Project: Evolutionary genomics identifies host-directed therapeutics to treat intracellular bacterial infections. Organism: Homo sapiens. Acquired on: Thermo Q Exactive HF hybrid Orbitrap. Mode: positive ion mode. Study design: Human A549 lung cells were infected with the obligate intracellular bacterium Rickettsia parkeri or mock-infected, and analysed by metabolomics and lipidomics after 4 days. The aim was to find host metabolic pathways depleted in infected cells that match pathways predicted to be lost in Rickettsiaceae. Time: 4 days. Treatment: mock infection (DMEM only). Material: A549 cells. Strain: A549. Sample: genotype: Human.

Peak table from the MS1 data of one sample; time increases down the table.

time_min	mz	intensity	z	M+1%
7.35	106.0863	1.3e6	1	5
7.35	114.0662	8.8e5	-	-
7.35	136.0617	8.3e5	-	-
7.35	141.0819	5.8e5	-	-
7.35	122.0811	4.8e5	-	-
7.35	157.1022	4.5e5	-	-
7.35	235.1110	4.3e5	-	-
7.35	327.0079	3.1e5	-	-
7.35	148.0426	2.6e5	-	-
7.36	146.0925	2.3e6	1	5
7.36	138.0549	9.1e5	1	7
7.36	211.0689	8.1e5	-	-
7.36	96.9218	4.3e5	-	-
7.38	123.0553	1.6e6	-	-
7.40	255.0975	1.5e6	1	12
7.40	132.0032	1.2e6	-	-
7.40	194.0222	7.1e5	-	-
7.40	140.0681	6.3e5	-	-
7.40	202.0723	5.6e5	-	-
7.40	389.2505	5.2e5	-	-
7.40	147.1146	2.8e5	-	-
7.40	141.0659	2.3e5	-	-
7.42	168.0995	7.9e5	-	-
7.42	401.2870	7.3e5	-	-
7.42	424.2528	5.1e5	-	-
7.42	423.2689	3.9e5	-	-
7.42	513.2384	3.2e5	-	-
7.42	256.0902	4.5e5	-	-
7.42	445.2509	3.4e5	-	-
7.42	203.0527	3.0e5	-	-
7.42	872.4232	2.7e5	-	-
7.44	80.9478	2.2e6	-	-
7.45	245.0824	3.7e5	-	-
7.45	286.9069	3.4e5	-	-
7.45	185.1147	1.0e6	1	10
7.45	284.9101	8.1e5	-	-
7.45	488.8722	6.9e5	-	-
7.45	226.9270	3.7e5	-	-
7.46	354.8944	3.3e5	-	-
7.47	148.9352	4.8e5	-	-
7.47	556.8595	4.5e5	-	-
7.47	135.0028	3.4e5	-	-
7.47	277.0978	7.4e5	-	-
7.47	771.8534	5.7e5	-	-
7.48	304.0587	1.6e6	-	-
7.48	90.7317	4.1e5	-	-
7.49	341.1389	2.6e6	1	19
7.49	218.1513	1.7e6	-	-
7.49	668.8694	1.4e6	-	-
7.49	352.8975	1.2e6	-	-
7.49	82.9449	9.3e5	-	-
7.49	372.0462	9.2e5	-	-
7.49	92.9809	8.9e5	-	-
7.49	420.8847	8.7e5	-	-
7.49	600.8820	7.8e5	-	-
7.49	669.3710	4.5e5	-	-
7.49	62.9864	3.9e5	-	-
7.49	736.8569	1.7e6	-	-
7.49	218.9197	1.6e6	-	-
7.49	804.8446	1.5e6	1	19
7.49	90.7299	6.2e5	-	-
7.49	259.1779	5.8e5	-	-
7.49	73.7333	5.5e5	-	-
7.49	737.3581	5.0e5	-	-
7.49	839.3395	4.5e5	2	96
7.49	73.7346	4.0e5	-	-
7.49	107.7265	3.9e5	-	-
7.49	157.0835	3.7e5	-	-
7.49	635.3770	3.6e5	-	-
7.49	225.9931	3.5e5	-	-
7.49	227.9155	3.5e5	-	-
7.49	107.7288	3.4e5	-	-
7.49	90.7330	3.2e5	-	-
7.49	772.8544	2.8e5	-	-
7.49	624.8466	2.8e5	-	-
7.49	422.8818	2.7e5	-	-
7.49	124.7233	2.6e5	-	-
7.49	124.7258	2.4e5	-	-
7.49	132.9872	2.3e5	-	-
7.50	872.8314	1.1e6	-	-
7.50	873.3327	3.7e5	-	-
7.50	70.5404	2.6e5	-	-
7.52	91.9800	2.4e6	-	-
7.52	65.0192	2.2e6	-	-
7.52	199.9905	4.7e5	-	-
7.52	65.0129	3.9e5	-	-
7.52	64.0130	3.8e5	-	-
7.52	64.0062	3.6e5	-	-
7.52	64.0250	3.4e5	-	-
7.52	133.0065	2.3e5	-	-
7.52	300.1162	3.4e5	-	-
7.54	90.9799	1.2e6	-	-
7.54	217.0892	5.4e5	-	-
7.55	248.1493	2.8e5	-	-
7.56	226.9381	2.3e6	-	-
7.56	805.3453	4.7e5	-	-
7.56	226.9722	4.4e5	-	-
7.56	703.3647	4.0e5	-	-
7.56	294.9191	3.1e5	-	-
7.56	216.1359	2.4e5	-	-
7.57	158.9564	8.3e5	-	-
7.57	106.0456	2.9e5	-	-
7.57	771.3518	3.3e5	-	-
7.57	250.0933	2.5e5	-	-
7.59	100.0756	1.5e6	-	-
7.59	158.9529	2.3e5	-	-
7.59	220.1672	2.3e5	-	-
7.60	158.9571	6.3e5	-	-
7.60	184.0580	3.1e5	-	-
7.60	274.0271	1.6e6	1	9
7.60	226.9304	5.9e5	-	-
7.60	145.0495	2.5e5	-	-
7.61	130.0498	6.1e5	-	-
7.61	410.0018	5.6e5	-	-
7.61	342.0146	1.5e6	-	-
7.61	116.0705	5.4e5	-	-
7.61	84.0444	4.7e5	-	-
7.61	477.9895	3.2e5	-	-
7.63	226.9266	2.9e5	-	-
7.64	132.1018	4.7e5	-	-
7.65	227.0121	4.7e5	-	-
7.67	203.1389	2.8e5	-	-
7.68	90.7331	2.3e5	-	-
7.69	182.0811	5.2e5	-	-
7.69	226.9758	2.5e5	-	-
7.70	226.0447	5.9e5	-	-
7.70	129.1385	3.0e5	-	-
7.73	190.1377	5.5e5	-	-
7.73	226.8900	4.7e5	-	-
7.73	294.9581	2.4e5	-	-
7.75	90.9927	3.7e5	-	-
7.75	227.0116	3.6e5	-	-
7.76	90.9796	1.0e6	-	-
7.76	146.1175	8.9e5	-	-
7.79	300.1204	5.6e5	-	-
7.79	162.1042	2.9e5	-	-
7.81	280.1288	6.1e5	-	-
7.82	322.1024	1.5e6	1	13
7.82	302.1108	6.9e5	-	-
7.82	324.0927	5.7e5	-	-
7.82	203.1389	4.6e5	-	-
7.82	390.0898	4.2e5	-	-
7.82	162.0500	1.6e6	-	-
7.82	90.9811	6.7e5	-	-
7.82	170.1003	6.4e5	-	-
7.82	392.0800	4.9e5	-	-
7.82	252.0823	4.5e5	-	-
7.82	233.0871	4.2e5	-	-
7.82	233.1493	3.1e5	-	-
7.83	72.0808	9.3e5	-	-
7.83	228.0217	6.1e5	-	-
7.83	80.1310	3.9e5	-	-
7.83	90.9926	5.9e5	-	-
7.83	227.0146	5.5e5	-	-
7.83	308.0867	4.1e5	-	-
7.83	227.9158	2.7e5	-	-
7.83	225.9925	2.6e5	-	-
7.84	126.1364	1.4e6	-	-
7.84	119.0896	2.9e5	-	-
7.84	298.0248	2.5e5	-	-
7.85	164.1165	4.6e5	-	-
7.86	220.0192	3.9e5	-	-
7.87	104.0705	1.6e6	-	-
7.87	262.1282	1.1e6	-	-
7.87	242.0010	5.2e5	-	-
7.88	241.1544	1.7e6	-	-
7.88	187.1131	1.6e6	-	-
7.88	229.1545	1.4e6	1	17
7.88	169.9857	1.4e6	-	-
7.88	144.1018	8.9e5	-	-
7.88	165.9908	8.8e5	-	-
7.88	189.1232	7.4e5	-	-
7.88	174.0136	7.2e5	-	-
7.88	305.9604	6.9e5	-	-
7.88	252.0772	6.3e5	-	-
7.88	273.0553	6.2e5	-	-
7.88	203.0526	5.4e5	-	-
7.88	296.0091	4.4e5	-	-
7.88	309.9882	4.3e5	-	-
7.88	163.1095	3.8e5	-	-
7.88	230.0956	3.8e5	-	-
7.88	237.9732	3.6e5	-	-
7.88	87.0440	3.0e5	-	-
7.88	301.9657	2.6e5	-	-
7.88	210.9776	2.5e5	-	-
7.88	271.0397	2.4e5	-	-
7.88	274.0594	2.4e5	-	-
7.88	148.0038	4.4e5	-	-
7.88	215.1389	4.1e5	-	-
7.88	225.0346	3.9e5	-	-
7.88	86.0600	3.3e5	-	-
7.88	227.0112	3.0e5	-	-
7.88	93.0737	2.9e5	-	-
7.89	220.1001	2.4e5	-	-
7.90	417.1902	6.3e5	2	43
7.90	485.1776	3.7e5	-	-
7.90	811.3913	1.2e6	1	37
7.90	219.1336	1.1e6	-	-
7.90	424.2527	6.4e5	1	21
7.90	130.1590	5.6e5	-	-
7.90	413.1460	5.3e5	2	39
7.90	379.1523	4.8e5	2	37
7.90	263.0975	4.3e5	-	-
7.90	368.1614	3.4e5	2	54
7.90	178.0860	3.1e5	-	-
7.90	451.1841	3.1e5	-	-
7.90	789.4090	2.9e5	-	-
7.90	242.1577	2.3e5	-	-
7.91	126.0218	7.1e5	-	-
7.91	70.0652	6.8e5	-	-
7.91	603.2696	2.5e5	-	-
7.92	243.0948	5.2e5	-	-
7.92	294.1444	2.6e5	-	-
7.93	187.1076	2.3e6	1	11
7.93	403.6798	3.8e5	2	36
7.93	414.6708	3.0e5	2	55
7.93	247.1286	2.7e5	-	-
7.94	762.3885	2.3e5	-	-
7.95	293.0175	2.2e5	-	-
7.95	219.0715	3.3e5	-	-
7.96	213.1232	8.1e5	-	-
7.96	249.0538	8.0e5	1	7
7.97	222.9976	6.2e5	-	-
7.97	747.9403	2.7e5	2	90
7.97	488.8722	2.6e5	-	-
7.97	316.1865	2.5e5	-	-
7.97	218.0422	2.4e5	-	-
7.99	114.0662	8.8e5	-	-
7.99	102.1277	7.1e5	-	-
7.99	247.1398	3.8e5	-	-
7.99	244.9796	3.8e5	-	-
8.00	201.0157	2.0e6	1	6
8.00	106.0862	7.7e5	-	-
8.00	198.0889	5.2e5	-	-
8.00	303.1847	3.4e5	-	-
8.00	98.9841	2.3e5	-	-
8.00	593.3634	7.0e5	2	69
8.00	282.1422	6.1e5	1	14
8.00	587.2558	5.8e5	2	50
8.00	564.8169	4.8e5	2	59
8.00	61.0398	4.6e5	-	-
8.00	184.0579	4.2e5	-	-
8.00	362.1918	3.5e5	1	26
8.00	139.0977	3.3e5	-	-
8.00	387.2710	2.6e5	-	-
8.01	261.1443	2.0e6	1	12
8.01	283.0697	1.8e6	1	9
8.01	74.0964	1.8e6	-	-
8.01	351.0570	3.8e5	-	-
8.01	283.1263	2.7e5	-	-
8.02	214.0772	3.6e5	-	-
8.02	216.0947	2.9e5	-	-
8.02	77.0390	2.7e5	-	-
8.03	303.1450	5.0e5	1	19
8.03	228.0976	3.0e5	-	-
8.04	169.0970	8.2e5	-	-
8.04	269.9935	4.3e5	-	-
8.04	214.1016	4.2e5	-	-
8.04	280.1289	3.9e5	-	-
8.04	214.0994	3.3e5	-	-
8.04	263.0976	2.6e5	-	-
8.06	236.1632	5.7e5	-	-
8.06	366.7290	4.3e5	-	-
8.06	244.0280	3.4e5	-	-
8.06	202.0062	3.3e5	-	-
8.07	176.0406	2.4e6	-	-
8.07	74.0964	1.7e6	-	-
8.07	285.1280	1.0e6	-	-
8.07	72.0444	8.7e5	-	-
8.07	83.0604	6.6e5	-	-
8.07	307.1099	3.8e5	-	-
8.07	819.9180	3.7e5	-	-
8.07	160.0968	2.3e5	-	-
8.07	265.0881	2.2e5	-	-
8.07	170.0326	1.1e6	-	-
8.08	135.0956	2.3e6	-	-
8.08	344.1467	2.1e6	1	18
8.08	247.1287	1.4e6	1	11
8.08	288.1664	1.1e6	-	-
8.08	366.1285	5.8e5	-	-
8.08	283.1284	4.8e5	-	-
8.08	189.1233	4.6e5	-	-
8.08	132.5043	2.9e5	-	-
8.08	131.6506	2.9e5	-	-
8.08	155.0559	2.8e5	-	-
8.08	358.0765	2.6e5	-	-
8.08	492.7613	2.4e5	-	-
8.08	178.9926	2.3e5	-	-
8.08	241.1159	2.3e5	-	-
8.09	114.0662	2.0e6	-	-
8.09	134.0188	1.9e6	-	-
8.09	366.2275	1.3e6	-	-
8.09	217.1294	7.2e5	-	-
8.09	290.0890	5.2e5	-	-
8.09	316.0547	4.2e5	-	-
8.09	724.3768	4.2e5	1	35
8.09	211.1053	3.8e5	-	-
8.09	393.2493	3.8e5	-	-
8.09	268.1070	3.4e5	-	-
8.09	797.4336	3.3e5	2	105
8.09	404.1372	2.8e5	-	-
8.09	293.0821	2.5e5	-	-
8.09	306.1559	1.3e6	-	-
8.09	365.1345	1.2e6	-	-
8.09	251.0859	1.2e6	-	-
8.09	282.1423	1.1e6	-	-
8.09	359.2034	9.4e5	-	-
8.09	319.0733	9.2e5	-	-
8.09	362.1153	8.2e5	-	-
8.09	227.1001	5.1e5	-	-
8.09	248.0672	5.1e5	-	-
8.09	496.8161	5.0e5	2	83
8.09	466.1639	4.5e5	-	-
8.09	373.2805	4.1e5	-	-
8.09	805.9474	3.4e5	2	81
8.09	91.0520	3.3e5	-	-
8.09	840.4235	2.8e5	-	-
8.09	451.2661	2.7e5	-	-
8.09	77.0389	2.6e5	-	-
8.09	93.3268	2.5e5	-	-
8.09	92.8215	2.3e5	-	-
8.10	92.0675	1.6e6	-	-
8.10	205.1182	1.5e6	-	-
8.10	94.0708	1.4e6	-	-
8.10	134.1002	1.2e6	-	-
8.10	260.1604	1.2e6	-	-
8.10	114.0913	6.3e5	-	-
8.10	358.1259	4.9e5	-	-
8.10	284.1601	4.2e5	-	-
8.10	716.7355	4.0e5	3	119
8.10	303.1366	2.9e5	-	-
8.10	808.4252	2.8e5	2	127
8.11	100.0757	2.0e6	-	-
8.11	273.0123	1.1e6	-	-
8.11	492.2602	4.6e5	-	-
8.11	205.0251	4.4e5	-	-
8.11	351.0686	4.3e5	-	-
8.11	216.0946	3.5e5	-	-
8.11	86.0600	3.1e5	-	-
8.11	330.1390	2.3e5	-	-
8.11	533.2693	2.4e6	1	23
8.11	187.1076	2.2e6	1	12
8.11	209.0896	1.5e6	-	-
8.11	116.0706	1.5e6	-	-
8.11	511.2873	1.4e6	1	28
8.11	189.1345	1.1e6	-	-
8.11	555.2514	9.3e5	1	43
8.11	642.3693	7.2e5	2	75
8.11	361.2443	4.5e5	-	-
8.11	357.2128	3.5e5	-	-
8.11	588.3247	2.9e5	-	-
8.11	350.2102	2.7e5	-	-
8.11	306.1421	2.5e5	-	-
8.11	131.0815	2.3e5	-	-
8.12	198.0872	1.1e6	-	-
8.12	389.2392	6.2e5	1	25
8.12	623.2376	3.8e5	-	-
8.12	819.4162	3.5e5	-	-
8.12	149.0232	3.1e5	-	-
8.12	331.2086	2.9e5	-	-
8.12	750.3748	2.5e5	-	-
8.12	254.1110	2.3e5	-	-
8.13	268.1266	4.4e5	-	-
8.13	387.0604	2.8e5	-	-
8.13	246.1448	1.1e6	1	12
8.13	653.3604	4.4e5	2	77
8.14	433.7456	7.5e5	2	48
8.14	291.1424	2.5e5	-	-
8.16	77.0390	2.3e5	-	-
8.16	327.0797	1.7e6	1	14
8.16	349.0617	1.0e6	1	14
8.16	148.0604	5.7e5	-	-
8.16	699.4145	3.2e5	1	40
8.16	281.1130	2.9e5	-	-
8.17	371.0436	6.1e5	1	13
8.17	300.0841	2.8e5	-	-
8.18	292.1759	7.5e5	2	35
8.18	419.2432	3.8e5	1	27
8.18	207.0822	2.9e5	-	-
8.18	185.1002	6.6e5	1	9
8.19	129.0657	1.0e6	-	-
8.19	260.1716	7.2e5	-	-
8.19	127.1232	6.5e5	-	-
8.19	164.9299	3.8e5	-	-
8.20	200.1757	9.1e5	1	13
8.20	260.1603	8.7e5	1	13
8.20	350.2197	8.3e5	-	-
8.20	226.9513	8.0e5	-	-
8.20	184.0580	4.5e5	-	-
8.20	140.0430	3.1e5	-	-
8.20	279.1007	2.3e5	-	-
8.20	118.0612	2.4e6	1	4
8.20	588.2922	3.7e5	2	58
8.22	74.0964	1.6e6	-	-
8.22	225.1572	1.3e6	1	10
8.22	114.0662	1.2e6	-	-
8.22	263.0735	4.7e5	-	-
8.22	90.0550	2.1e6	-	-
8.22	100.0757	1.6e6	-	-
8.22	83.0604	7.8e5	-	-
